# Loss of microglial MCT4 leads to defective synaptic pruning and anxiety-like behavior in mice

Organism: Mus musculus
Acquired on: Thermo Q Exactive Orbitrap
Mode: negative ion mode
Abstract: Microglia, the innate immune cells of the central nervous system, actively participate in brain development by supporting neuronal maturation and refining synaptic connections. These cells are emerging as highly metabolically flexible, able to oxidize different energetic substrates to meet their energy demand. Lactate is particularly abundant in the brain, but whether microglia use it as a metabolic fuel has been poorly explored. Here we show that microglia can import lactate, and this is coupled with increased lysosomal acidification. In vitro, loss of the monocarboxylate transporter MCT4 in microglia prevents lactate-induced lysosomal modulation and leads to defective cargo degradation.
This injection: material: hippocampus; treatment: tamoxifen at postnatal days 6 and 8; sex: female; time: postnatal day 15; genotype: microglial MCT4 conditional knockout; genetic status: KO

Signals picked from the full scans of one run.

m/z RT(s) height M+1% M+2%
156.996 227 1.6e5 - -
196.885 227 1.3e5 - -
300.874 227 1.1e5 - -
321.879 227 1.1e5 - -
94.979 227 2.1e6 - -
318.884 227 4.3e5 19 -
436.820 227 2.5e5 30 81
242.903 227 1.5e5 - -
416.814 227 1.5e5 37 -
260.913 227 1.2e5 - -
134.893 228 1.5e7 - -
136.890 228 5.1e6 - -
276.874 228 2.5e6 - -
98.970 228 1.7e6 - -
198.896 228 1.6e6 - -
135.893 228 1.6e6 5 31
178.944 228 1.3e6 - -
238.911 228 1.1e6 - -
240.907 228 9.4e5 - -
155.000 228 9.1e5 - -
132.899 228 7.4e5 - -
277.874 228 5.4e5 - -
176.948 228 4.5e5 - -
236.915 228 3.9e5 - -
199.896 228 2.3e5 - -
88.986 228 2.1e5 - -
378.851 228 1.8e5 30 87
392.824 228 1.5e5 23 56
239.911 228 1.5e5 - -
316.889 228 1.4e5 23 -
292.899 228 1.4e5 - -
138.889 228 1.3e5 - -
241.906 228 1.3e5 - -
258.917 228 1.2e5 - -
179.943 228 1.2e5 - -
354.851 228 4.8e5 26 92
94.979 229 2.9e6 - -
196.901 229 8.1e5 - -
239.077 229 6.1e5 - -
76.968 229 2.4e5 - -
118.925 229 2.4e5 - -
299.098 229 1.9e5 - -
352.856 229 1.8e5 25 -
255.232 229 1.3e5 18 -
240.870 229 1.9e5 - -
237.871 229 1.2e5 - -
234.871 229 1.1e5 - -
155.000 230 8.8e5 3 -
221.121 230 4.7e5 7 3
94.979 230 2.6e6 - -
154.974 230 1.5e5 - -
162.892 230 6.0e5 - -
159.893 230 3.7e5 - -
156.894 230 3.5e5 - -
274.879 230 2.1e5 - -
197.901 230 1.2e5 - -
194.905 231 2.1e6 - -
195.905 232 3.2e5 - -
94.979 232 2.3e6 - -
254.900 232 1.8e5 - -
96.968 232 2.4e6 - -
216.853 233 1.4e6 - -
294.831 233 1.2e6 25 -
78.957 233 5.1e5 - -
217.853 233 2.8e5 7 3
347.039 233 1.7e5 - -
316.778 233 1.4e5 - -
214.858 233 1.3e5 - -
274.872 233 1.2e5 - -
65.013 233 1.2e5 7 -
196.894 234 4.2e5 - -
96.968 234 2.6e6 - -
155.000 234 8.4e5 - -
162.892 234 5.8e5 - -
78.957 234 5.6e5 - -
156.894 234 3.5e5 - -
140.010 234 2.3e5 - -
296.828 234 1.5e5 - -
95.979 234 1.5e5 - -
292.836 234 1.2e5 - -
161.099 234 1.2e5 - -
296.820 235 2.0e5 22 9
94.979 237 2.5e6 - -
117.927 237 4.9e5 - -
174.946 237 3.0e5 - -
91.029 237 1.9e5 - -
92.024 237 1.4e5 - -
140.985 237 1.2e5 - -
134.893 239 4.0e6 - -
155.000 239 7.5e5 - -
132.899 239 2.0e5 - -
117.927 239 5.0e5 - -
160.891 239 4.4e5 - -
159.893 239 4.1e5 - -
156.894 239 3.7e5 - -
174.040 239 3.4e5 - -
161.893 239 2.4e5 - -
164.894 239 2.4e5 - -
158.892 239 2.3e5 - -
155.000 241 6.7e5 - -
94.979 245 1.7e6 - -
340.795 247 1.3e5 15 35
155.000 247 6.3e5 - -
83.023 249 4.1e5 - -
141.015 251 9.3e5 - -
94.979 251 1.8e6 - -
106.040 252 4.3e5 5 -
140.985 252 2.0e5 - -
91.029 252 1.6e5 - -
272.883 252 1.4e5 - -
82.028 252 1.1e5 - -
127.000 252 8.2e5 3 1
83.023 252 5.8e5 - -
112.984 252 4.7e5 2 1
99.005 252 2.1e5 2 -
176.983 252 1.5e5 - -
84.989 253 2.0e5 - -
94.979 254 1.5e6 - -
162.892 254 4.8e5 - -
162.892 258 4.6e5 - -
116.927 261 1.3e6 - -
162.892 261 4.4e5 - -
94.979 263 1.9e6 - -
116.927 265 1.2e6 - -
94.979 266 1.9e6 - -
116.927 266 1.3e6 - -
155.000 266 4.9e5 - -
162.892 266 3.9e5 - -
155.000 269 4.6e5 - -
117.927 269 1.6e5 - -
116.927 269 1.2e6 - -
83.023 269 6.5e5 - -
97.039 269 1.2e5 - -
115.050 269 1.1e5 - -
83.023 277 6.2e5 - -
94.979 278 1.9e6 0 -
155.000 278 4.4e5 - -
116.927 282 9.9e5 - -
83.023 282 6.0e5 - -
97.039 282 1.1e5 - -
94.979 284 1.8e6 - -
83.023 287 5.9e5 - -
94.979 288 1.8e6 0 -
83.023 291 5.1e5 - -
162.892 293 1.6e5 - -
112.984 295 1.7e5 - -
140.985 295 1.5e5 - -
115.050 295 1.1e5 - -
112.984 296 1.5e5 - -
